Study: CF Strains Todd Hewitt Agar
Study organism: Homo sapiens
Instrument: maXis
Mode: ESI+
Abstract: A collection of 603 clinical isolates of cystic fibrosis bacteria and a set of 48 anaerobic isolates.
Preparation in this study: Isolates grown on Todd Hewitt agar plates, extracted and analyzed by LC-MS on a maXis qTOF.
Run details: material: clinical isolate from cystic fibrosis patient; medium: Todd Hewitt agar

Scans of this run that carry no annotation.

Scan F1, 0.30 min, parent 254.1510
[97.072, 62]
[98.056, 422]
[110.068, 164]
[111.071, 64]
[112.081, 73]
[122.092, 203]
[125.066, 650]
[126.070, 67]
[154.066, 179]
[165.093, 63]
[167.111, 575]
[194.120, 68]
[195.105, 1000]
[196.108, 169]

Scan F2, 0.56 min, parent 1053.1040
[132.125, 69]
[294.156, 135]
[383.156, 68]
[421.794, 75]
[432.182, 65]
[448.037, 70]
[495.231, 72]
[921.813, 47]
[922.010, 1000]
[923.013, 182]
[924.002, 68]

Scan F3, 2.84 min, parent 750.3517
[187.107, 1000]
[244.128, 390]
[259.089, 327]
[285.121, 403]
[286.173, 318]
[303.130, 366]
[327.128, 511]
[345.141, 474]
[346.147, 329]
[384.190, 340]
[402.197, 390]
[429.157, 476]
[444.207, 502]
[564.255, 383]

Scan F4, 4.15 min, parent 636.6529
[187.025, 105]
[212.049, 189]
[213.072, 181]
[215.084, 234]
[229.098, 1000]
[230.057, 178]
[230.100, 139]
[244.066, 125]
[245.055, 102]
[272.092, 129]
[344.098, 84]
[376.094, 107]
[440.143, 323]
[441.144, 86]

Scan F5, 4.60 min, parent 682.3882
[116.073, 249]
[197.129, 172]
[229.155, 445]
[230.113, 456]
[263.136, 240]
[296.194, 173]
[340.164, 184]
[360.192, 1000]
[361.195, 344]
[383.230, 155]
[453.241, 183]
[478.262, 151]
[653.370, 221]
[654.372, 159]

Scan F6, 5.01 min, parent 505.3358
[126.061, 88]
[130.083, 87]
[155.120, 92]
[158.098, 105]
[213.189, 93]
[221.104, 93]
[224.013, 97]
[227.100, 130]
[231.120, 87]
[251.147, 85]
[303.026, 88]
[374.259, 92]
[421.214, 92]
[505.334, 1000]

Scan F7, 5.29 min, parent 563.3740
[117.065, 164]
[151.035, 127]
[188.947, 132]
[294.986, 143]
[300.033, 132]
[333.946, 169]
[335.000, 160]
[380.910, 158]
[395.156, 132]
[430.721, 162]
[437.006, 169]
[439.912, 136]
[461.156, 149]
[563.374, 1000]

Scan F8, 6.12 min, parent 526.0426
[112.040, 147]
[134.014, 152]
[198.971, 123]
[200.026, 118]
[310.932, 150]
[326.964, 121]
[343.970, 152]
[353.970, 112]
[368.673, 125]
[412.965, 125]
[431.154, 116]
[437.035, 158]
[437.195, 1000]
[449.175, 125]

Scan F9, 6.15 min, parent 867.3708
[314.162, 27]
[370.013, 40]
[431.274, 31]
[437.194, 32]
[438.208, 39]
[449.057, 26]
[452.137, 33]
[453.167, 1000]
[453.279, 29]
[453.978, 29]
[454.169, 377]
[454.312, 26]
[455.170, 131]
[720.041, 27]

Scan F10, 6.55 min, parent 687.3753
[128.070, 90]
[209.055, 88]
[301.149, 93]
[317.135, 206]
[335.152, 294]
[353.165, 169]
[409.189, 1000]
[409.304, 106]
[410.193, 130]
[411.201, 160]
[583.013, 88]
[586.012, 102]
[598.319, 97]
[685.367, 96]

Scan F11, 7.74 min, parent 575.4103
[157.132, 117]
[176.929, 96]
[178.113, 115]
[243.289, 98]
[304.835, 98]
[312.796, 99]
[363.302, 119]
[379.867, 101]
[391.080, 124]
[411.963, 103]
[443.969, 105]
[473.259, 115]
[515.136, 101]
[575.413, 1000]

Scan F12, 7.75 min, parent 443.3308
[165.087, 197]
[167.101, 181]
[192.097, 178]
[210.045, 165]
[231.005, 201]
[233.168, 168]
[239.164, 175]
[244.988, 165]
[256.047, 223]
[284.268, 155]
[341.322, 162]
[346.918, 155]
[358.845, 181]
[443.331, 1000]

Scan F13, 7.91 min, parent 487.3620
[112.959, 136]
[124.996, 160]
[140.074, 134]
[159.082, 109]
[163.116, 112]
[165.092, 136]
[166.093, 141]
[176.108, 143]
[211.992, 117]
[224.114, 124]
[245.113, 141]
[299.104, 117]
[312.297, 112]
[487.359, 1000]

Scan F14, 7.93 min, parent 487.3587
[131.119, 111]
[139.057, 105]
[162.047, 109]
[238.136, 132]
[277.055, 111]
[283.000, 105]
[284.970, 107]
[294.126, 117]
[310.873, 123]
[331.683, 158]
[344.187, 117]
[371.158, 113]
[485.315, 101]
[487.361, 1000]

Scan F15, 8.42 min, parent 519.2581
[124.115, 128]
[188.947, 128]
[227.127, 141]
[242.283, 104]
[254.092, 97]
[291.073, 99]
[331.216, 130]
[336.030, 114]
[405.239, 118]
[407.874, 124]
[420.240, 122]
[459.258, 110]
[516.361, 110]
[519.264, 1000]

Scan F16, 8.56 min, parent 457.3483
[135.006, 132]
[137.099, 123]
[140.903, 63]
[157.085, 104]
[277.217, 121]
[291.812, 86]
[302.863, 63]
[335.025, 99]
[382.118, 114]
[411.266, 84]
[414.477, 112]
[419.299, 76]
[455.245, 91]
[457.349, 1000]

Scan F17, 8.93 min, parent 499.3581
[139.073, 211]
[184.889, 169]
[202.896, 176]
[205.156, 169]
[234.119, 172]
[310.035, 195]
[324.904, 204]
[335.218, 323]
[352.114, 179]
[357.149, 156]
[442.283, 195]
[466.022, 214]
[497.366, 179]
[499.356, 1000]

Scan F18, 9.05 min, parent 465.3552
[129.074, 55]
[160.920, 86]
[173.108, 53]
[187.101, 60]
[191.103, 50]
[250.146, 67]
[306.204, 67]
[326.160, 54]
[352.219, 111]
[353.229, 137]
[359.053, 57]
[444.167, 53]
[463.326, 69]
[465.355, 1000]

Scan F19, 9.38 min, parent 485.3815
[114.101, 119]
[148.978, 106]
[163.907, 117]
[165.954, 138]
[171.085, 106]
[175.028, 96]
[184.889, 99]
[186.105, 156]
[267.048, 99]
[283.261, 119]
[341.251, 106]
[347.781, 128]
[412.892, 87]
[485.378, 1000]

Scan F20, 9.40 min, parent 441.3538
[95.087, 110]
[183.133, 116]
[184.887, 156]
[185.885, 112]
[187.117, 89]
[189.937, 103]
[252.115, 112]
[272.206, 91]
[278.808, 86]
[295.228, 114]
[399.248, 110]
[425.140, 89]
[439.231, 86]
[441.355, 1000]

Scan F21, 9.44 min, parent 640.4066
[87.049, 123]
[117.091, 144]
[135.119, 140]
[145.087, 148]
[211.095, 220]
[242.860, 148]
[261.170, 144]
[277.135, 123]
[322.147, 127]
[336.928, 178]
[409.241, 135]
[637.396, 171]
[638.426, 142]
[640.412, 1000]

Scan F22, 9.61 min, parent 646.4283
[156.095, 90]
[184.883, 102]
[205.092, 130]
[234.149, 114]
[262.138, 111]
[280.154, 96]
[283.111, 121]
[337.263, 74]
[534.299, 110]
[585.388, 80]
[586.403, 210]
[587.417, 95]
[590.411, 94]
[646.430, 1000]

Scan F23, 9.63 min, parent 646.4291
[176.142, 67]
[234.153, 125]
[241.102, 74]
[262.143, 94]
[280.155, 103]
[281.159, 74]
[391.207, 69]
[414.259, 55]
[474.289, 66]
[534.303, 53]
[586.408, 212]
[587.404, 153]
[644.417, 87]
[646.432, 1000]

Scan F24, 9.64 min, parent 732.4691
[87.041, 152]
[228.279, 148]
[249.110, 215]
[288.159, 239]
[289.159, 143]
[309.137, 152]
[465.714, 139]
[510.998, 139]
[561.322, 204]
[595.427, 159]
[611.748, 152]
[672.433, 369]
[730.453, 239]
[732.464, 1000]

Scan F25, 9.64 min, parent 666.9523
[132.103, 492]
[133.107, 508]
[200.122, 1000]
[229.137, 661]
[233.171, 484]
[261.149, 541]
[277.211, 564]
[312.294, 492]
[346.230, 508]
[413.337, 669]
[607.395, 492]
[664.422, 847]
[664.459, 758]
[665.418, 645]

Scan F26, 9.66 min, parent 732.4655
[143.861, 129]
[189.078, 147]
[195.056, 133]
[197.783, 131]
[283.127, 166]
[306.166, 154]
[307.183, 154]
[339.303, 133]
[620.343, 212]
[621.353, 191]
[672.449, 133]
[673.456, 210]
[730.439, 133]
[732.465, 1000]

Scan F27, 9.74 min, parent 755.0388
[105.069, 396]
[157.100, 342]
[185.860, 358]
[186.124, 1000]
[215.150, 850]
[233.174, 717]
[244.165, 342]
[269.167, 348]
[302.204, 701]
[302.711, 337]
[418.205, 342]
[420.313, 353]
[454.757, 396]
[615.934, 422]

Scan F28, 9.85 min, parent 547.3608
[149.131, 120]
[157.085, 1000]
[158.090, 144]
[169.119, 108]
[184.878, 99]
[185.899, 96]
[190.022, 106]
[199.131, 104]
[226.957, 104]
[301.143, 96]
[413.200, 94]
[413.266, 654]
[414.085, 96]
[414.271, 267]

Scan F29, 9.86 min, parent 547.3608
[95.089, 125]
[157.085, 1000]
[189.015, 110]
[249.141, 118]
[301.142, 373]
[315.234, 118]
[361.188, 98]
[413.268, 797]
[414.273, 329]
[436.267, 123]
[497.176, 118]
[501.374, 112]
[504.320, 123]
[545.364, 101]

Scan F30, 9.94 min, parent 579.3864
[191.027, 154]
[202.118, 144]
[324.267, 132]
[339.351, 121]
[405.233, 117]
[412.210, 115]
[413.263, 216]
[434.384, 142]
[460.763, 121]
[467.262, 253]
[517.359, 195]
[523.337, 138]
[577.366, 327]
[579.384, 1000]

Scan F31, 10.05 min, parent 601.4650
[120.098, 137]
[137.132, 135]
[158.962, 133]
[175.042, 143]
[184.888, 190]
[252.880, 113]
[286.089, 115]
[311.982, 105]
[434.281, 169]
[461.272, 109]
[515.345, 139]
[528.286, 109]
[599.462, 145]
[601.471, 1000]

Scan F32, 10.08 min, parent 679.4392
[117.089, 176]
[176.066, 156]
[221.077, 271]
[236.085, 166]
[239.094, 313]
[257.102, 191]
[321.153, 156]
[373.164, 174]
[477.311, 213]
[577.456, 220]
[619.411, 191]
[677.412, 819]
[677.459, 196]
[679.439, 1000]

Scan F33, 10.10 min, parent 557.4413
[124.113, 98]
[150.135, 92]
[206.892, 93]
[249.933, 89]
[261.137, 85]
[283.252, 87]
[381.028, 89]
[408.976, 89]
[465.191, 87]
[469.381, 89]
[553.847, 89]
[553.945, 86]
[555.360, 87]
[557.441, 1000]

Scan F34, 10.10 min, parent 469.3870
[115.076, 43]
[177.015, 57]
[182.892, 53]
[198.966, 51]
[247.085, 49]
[274.254, 46]
[284.817, 72]
[355.079, 55]
[376.748, 43]
[428.308, 47]
[429.323, 53]
[437.203, 45]
[467.306, 85]
[469.387, 1000]

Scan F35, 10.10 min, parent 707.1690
[108.088, 128]
[227.038, 153]
[300.065, 108]
[355.067, 103]
[356.070, 142]
[357.072, 152]
[358.067, 106]
[359.035, 106]
[361.023, 153]
[372.102, 111]
[495.299, 101]
[551.336, 142]
[564.395, 100]
[707.172, 1000]

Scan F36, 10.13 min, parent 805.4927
[149.060, 157]
[163.110, 225]
[415.177, 1000]
[416.172, 140]
[417.183, 140]
[471.239, 536]
[472.247, 276]
[527.302, 627]
[528.307, 225]
[563.237, 163]
[565.232, 172]
[581.244, 147]
[582.243, 120]
[619.296, 192]

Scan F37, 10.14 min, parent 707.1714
[87.047, 240]
[182.927, 262]
[221.093, 215]
[225.056, 258]
[302.712, 313]
[355.078, 288]
[358.060, 245]
[359.026, 236]
[374.079, 240]
[431.081, 232]
[522.223, 232]
[533.431, 215]
[705.493, 378]
[707.179, 1000]

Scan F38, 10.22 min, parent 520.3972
[162.842, 151]
[173.096, 256]
[190.124, 245]
[191.104, 477]
[192.066, 147]
[208.131, 185]
[214.127, 201]
[237.112, 149]
[250.142, 1000]
[251.144, 300]
[278.137, 308]
[296.147, 334]
[363.181, 149]
[520.397, 901]

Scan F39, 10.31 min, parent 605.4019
[203.111, 148]
[225.072, 482]
[226.077, 198]
[378.186, 150]
[433.250, 217]
[490.312, 213]
[491.317, 279]
[493.284, 168]
[494.272, 206]
[545.378, 184]
[547.402, 160]
[602.436, 542]
[603.434, 393]
[605.402, 1000]

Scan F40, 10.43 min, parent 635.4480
[157.086, 143]
[163.043, 154]
[176.066, 148]
[184.894, 133]
[317.355, 137]
[502.353, 131]
[505.307, 146]
[521.308, 213]
[524.325, 137]
[626.905, 139]
[632.456, 143]
[632.535, 133]
[633.430, 629]
[635.445, 1000]

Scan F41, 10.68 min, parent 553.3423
[133.081, 162]
[158.964, 177]
[184.891, 139]
[190.189, 159]
[216.920, 202]
[352.796, 231]
[420.847, 154]
[497.281, 244]
[497.379, 164]
[498.270, 179]
[513.427, 149]
[550.626, 1000]
[551.632, 448]
[553.347, 264]

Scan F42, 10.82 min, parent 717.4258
[175.034, 267]
[216.922, 230]
[226.957, 296]
[239.088, 204]
[360.282, 186]
[369.204, 178]
[395.224, 236]
[497.278, 249]
[498.276, 267]
[669.400, 354]
[670.414, 178]
[687.428, 191]
[702.396, 1000]
[703.412, 194]

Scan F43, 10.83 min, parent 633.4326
[134.014, 131]
[158.963, 250]
[162.047, 134]
[218.922, 167]
[241.075, 171]
[243.957, 136]
[284.809, 338]
[299.022, 140]
[337.095, 125]
[497.389, 115]
[521.307, 489]
[573.274, 136]
[585.408, 115]
[633.434, 1000]

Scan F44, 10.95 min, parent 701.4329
[157.125, 62]
[158.963, 108]
[183.005, 70]
[226.954, 142]
[247.832, 65]
[273.192, 66]
[313.168, 55]
[394.249, 61]
[645.370, 113]
[670.089, 57]
[698.452, 68]
[698.932, 59]
[699.498, 64]
[701.433, 1000]

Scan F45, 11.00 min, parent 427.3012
[95.087, 128]
[158.965, 137]
[162.049, 122]
[162.999, 190]
[184.890, 137]
[190.902, 128]
[199.220, 120]
[217.143, 126]
[226.947, 217]
[282.004, 114]
[369.256, 114]
[425.293, 203]
[425.352, 313]
[427.304, 1000]

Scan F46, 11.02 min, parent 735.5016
[190.014, 172]
[193.090, 269]
[206.886, 197]
[227.955, 305]
[237.080, 236]
[239.091, 633]
[255.084, 187]
[257.102, 192]
[279.091, 318]
[624.377, 238]
[673.472, 369]
[676.476, 172]
[733.494, 551]
[735.504, 1000]

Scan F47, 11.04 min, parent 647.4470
[162.046, 228]
[211.057, 228]
[212.057, 151]
[229.069, 185]
[286.145, 196]
[304.155, 255]
[305.167, 141]
[322.166, 183]
[378.228, 253]
[409.317, 141]
[535.322, 312]
[547.424, 202]
[587.421, 151]
[647.449, 1000]

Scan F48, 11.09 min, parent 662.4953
[190.894, 184]
[218.925, 203]
[233.149, 181]
[309.165, 187]
[369.283, 206]
[423.085, 197]
[496.276, 178]
[514.365, 194]
[543.438, 187]
[547.343, 190]
[550.371, 311]
[601.510, 178]
[659.445, 267]
[662.496, 1000]

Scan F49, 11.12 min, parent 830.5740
[152.082, 104]
[171.207, 114]
[176.079, 99]
[226.949, 278]
[288.163, 123]
[294.805, 110]
[323.930, 99]
[420.880, 133]
[434.910, 106]
[770.539, 120]
[771.562, 128]
[814.383, 101]
[828.553, 315]
[830.571, 1000]

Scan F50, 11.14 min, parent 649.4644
[123.082, 92]
[176.066, 93]
[193.047, 75]
[211.057, 104]
[214.080, 135]
[226.952, 115]
[229.071, 88]
[230.080, 78]
[535.327, 166]
[537.340, 180]
[538.344, 100]
[589.439, 98]
[647.445, 740]
[649.462, 1000]

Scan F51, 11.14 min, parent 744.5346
[117.090, 105]
[158.966, 130]
[167.108, 109]
[187.075, 154]
[244.975, 112]
[289.237, 120]
[290.130, 127]
[337.971, 109]
[441.234, 114]
[633.413, 116]
[634.427, 130]
[688.519, 116]
[742.527, 359]
[744.536, 1000]

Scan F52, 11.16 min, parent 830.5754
[226.951, 127]
[252.965, 120]
[260.173, 106]
[267.022, 99]
[293.175, 125]
[312.044, 113]
[369.333, 92]
[668.928, 94]
[718.447, 125]
[768.527, 113]
[770.565, 103]
[771.582, 130]
[828.566, 193]
[830.571, 1000]

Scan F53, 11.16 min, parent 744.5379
[120.966, 128]
[163.007, 132]
[184.886, 126]
[244.839, 118]
[271.150, 126]
[309.126, 134]
[364.223, 132]
[393.281, 120]
[419.014, 117]
[426.978, 130]
[700.406, 120]
[701.429, 256]
[742.523, 443]
[744.540, 1000]

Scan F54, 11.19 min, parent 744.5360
[170.972, 146]
[200.953, 121]
[215.809, 121]
[269.095, 159]
[309.156, 173]
[327.996, 117]
[448.807, 115]
[630.404, 146]
[684.511, 123]
[686.523, 136]
[701.430, 214]
[729.571, 120]
[742.521, 225]
[744.538, 1000]

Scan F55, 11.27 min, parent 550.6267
[80.949, 103]
[160.038, 142]
[175.144, 103]
[216.919, 149]
[243.981, 120]
[269.307, 132]
[345.930, 108]
[358.160, 145]
[401.735, 114]
[438.216, 118]
[493.211, 120]
[525.346, 105]
[534.434, 110]
[550.621, 1000]

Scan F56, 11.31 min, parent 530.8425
[90.975, 174]
[148.035, 153]
[158.963, 428]
[176.063, 149]
[190.900, 134]
[226.953, 1000]
[301.012, 153]
[329.247, 189]
[335.863, 119]
[346.977, 117]
[414.793, 117]
[444.996, 123]
[529.176, 130]
[530.838, 162]

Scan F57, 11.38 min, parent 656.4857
[82.949, 150]
[226.954, 212]
[237.912, 163]
[255.123, 125]
[283.134, 130]
[432.242, 161]
[433.238, 195]
[434.248, 251]
[544.357, 177]
[545.368, 132]
[546.381, 163]
[547.374, 191]
[652.914, 142]
[656.484, 1000]

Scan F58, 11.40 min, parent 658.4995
[175.041, 114]
[190.123, 70]
[216.921, 117]
[225.076, 92]
[226.947, 88]
[432.232, 82]
[437.225, 73]
[544.360, 149]
[545.356, 93]
[546.371, 256]
[547.374, 102]
[549.344, 79]
[656.484, 650]
[658.499, 1000]

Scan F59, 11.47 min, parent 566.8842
[158.960, 141]
[173.115, 174]
[224.956, 143]
[226.950, 1000]
[282.276, 225]
[299.303, 204]
[300.312, 155]
[309.330, 146]
[310.305, 230]
[310.335, 207]
[327.337, 174]
[362.923, 423]
[379.962, 146]
[564.434, 298]

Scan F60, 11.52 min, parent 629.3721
[90.976, 162]
[158.965, 212]
[162.047, 212]
[176.061, 129]
[200.953, 129]
[226.954, 284]
[337.925, 126]
[352.230, 160]
[372.980, 135]
[380.992, 124]
[451.307, 156]
[583.385, 131]
[626.414, 138]
[629.374, 1000]
